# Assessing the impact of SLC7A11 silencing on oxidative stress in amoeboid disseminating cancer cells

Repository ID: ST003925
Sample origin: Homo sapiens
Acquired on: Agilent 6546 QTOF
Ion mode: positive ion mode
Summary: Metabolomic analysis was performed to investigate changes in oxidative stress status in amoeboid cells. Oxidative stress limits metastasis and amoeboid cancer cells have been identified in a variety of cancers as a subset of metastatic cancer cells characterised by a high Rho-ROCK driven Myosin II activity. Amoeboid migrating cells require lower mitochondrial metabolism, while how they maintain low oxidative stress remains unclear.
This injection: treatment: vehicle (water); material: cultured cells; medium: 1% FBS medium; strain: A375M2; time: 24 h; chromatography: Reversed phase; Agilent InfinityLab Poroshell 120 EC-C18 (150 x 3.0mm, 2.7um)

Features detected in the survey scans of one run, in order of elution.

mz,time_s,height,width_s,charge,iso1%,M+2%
256.819,191,5.8e3,5,-,-,-
206.054,192,2.6e4,5,1,7,-
367.138,192,2.6e4,3,-,-,-
146.981,192,1.1e4,7,-,-,-
180.903,192,8.4e3,16,-,-,-
463.156,193,8.5e3,4,-,-,-
207.013,193,5.6e3,5,-,-,-
441.175,194,3.2e4,4,1,21,-
130.049,194,1.2e4,12,-,-,-
553.167,194,7.4e3,4,-,-,-
332.979,194,5.8e3,4,-,-,-
296.065,195,2.9e4,7,1,13,14
240.099,195,9.4e3,8,-,-,-
338.049,195,9.1e3,5,-,-,-
199.036,195,7.7e3,7,-,-,-
448.140,195,5.7e3,4,-,-,-
164.029,196,2.2e4,5,-,-,-
400.050,196,9.2e3,7,-,-,-
383.114,197,8.0e3,5,-,-,-
219.026,197,7.9e3,10,-,-,-
169.058,198,1.1e4,10,-,-,-
449.126,198,6.3e3,6,1,38,-
471.107,198,6.1e3,5,-,-,-
170.042,199,3.7e4,5,-,-,-
383.040,199,3.1e4,5,1,12,-
333.964,199,2.7e4,6,-,-,-
524.980,199,1.7e4,5,1,22,-
596.039,199,1.5e4,5,1,22,-
574.056,199,1.2e4,5,-,-,-
311.982,199,8.8e3,5,-,-,-
502.997,199,7.8e3,5,-,-,-
715.994,199,7.7e3,5,-,-,-
174.997,199,7.4e3,5,-,-,-
229.979,199,7.0e3,7,-,-,-
453.922,199,6.1e3,7,-,-,-
694.014,199,6.0e3,5,-,-,-
205.068,199,5.7e3,6,-,-,-
405.022,200,3.1e4,5,-,-,-
102.054,200,2.4e4,6,-,-,-
142.947,200,2.0e4,10,-,-,-
212.043,200,1.9e4,5,-,-,-
355.946,200,1.4e4,7,-,-,-
271.964,200,1.0e4,8,-,-,-
186.016,200,9.4e3,4,-,-,-
546.963,200,8.2e3,6,-,-,-
237.996,200,5.9e3,6,-,-,-
250.093,201,2.0e4,5,1,9,-
399.143,201,2.0e4,5,1,26,-
136.048,201,1.8e4,6,-,-,-
129.138,201,8.0e3,9,-,-,-
136.061,201,6.6e3,6,-,-,-
234.024,201,6.4e3,5,-,-,-
298.096,201,6.1e3,6,-,-,-
140.068,202,1.8e4,5,-,-,-
611.024,202,1.6e4,7,1,11,-
633.007,202,1.4e4,6,1,19,-
589.042,203,5.8e3,8,1,45,-
110.060,204,9.0e3,9,-,-,-
448.972,204,8.0e3,14,-,-,-
108.044,204,7.1e3,8,-,-,-
119.060,205,1.7e4,8,1,15,-
125.047,205,1.2e4,8,-,-,-
214.070,209,6.3e3,5,-,-,-
196.060,209,6.1e3,5,-,-,-
121.028,209,6.0e3,6,-,-,-
274.091,210,3.1e4,6,1,15,-
292.102,210,2.5e4,6,1,12,-
144.065,210,8.6e3,8,-,-,-
370.050,210,8.1e3,7,1,24,-
474.034,210,8.1e3,7,1,23,-
310.112,210,7.1e3,6,-,-,-
256.081,210,6.0e3,7,-,-,-
204.086,211,3.3e4,6,1,14,-
166.062,211,1.7e4,6,-,-,-
608.087,211,1.2e4,6,1,30,-
793.991,211,7.3e3,7,-,-,-
674.032,212,2.6e4,7,1,24,7
138.054,212,1.4e4,6,-,-,-
646.034,212,8.9e3,6,1,17,-
668.018,212,8.1e3,6,1,28,-
849.992,212,6.8e3,6,-,-,-
828.011,212,6.6e3,6,1,29,-
129.065,213,1.8e4,5,-,-,-
220.934,214,2.2e4,8,-,-,-
118.920,214,2.0e4,8,-,-,-
365.104,214,1.5e4,10,1,18,-
113.029,214,1.5e4,6,-,-,-
242.916,214,1.5e4,19,-,-,-
136.931,214,1.4e4,12,-,-,-
1054.340,214,7.2e3,7,1,37,26
236.900,214,5.7e3,7,-,-,-
214.918,215,1.9e4,6,-,-,-
154.058,215,1.4e4,4,-,-,-
196.907,215,1.0e4,7,-,-,-
102.942,215,5.9e3,7,-,-,-
298.906,215,5.8e3,11,-,-,-
136.048,216,1.0e4,5,-,-,-
133.073,216,8.7e3,7,-,-,-
528.937,216,8.4e3,6,-,-,-
567.932,217,2.5e4,12,1,16,-
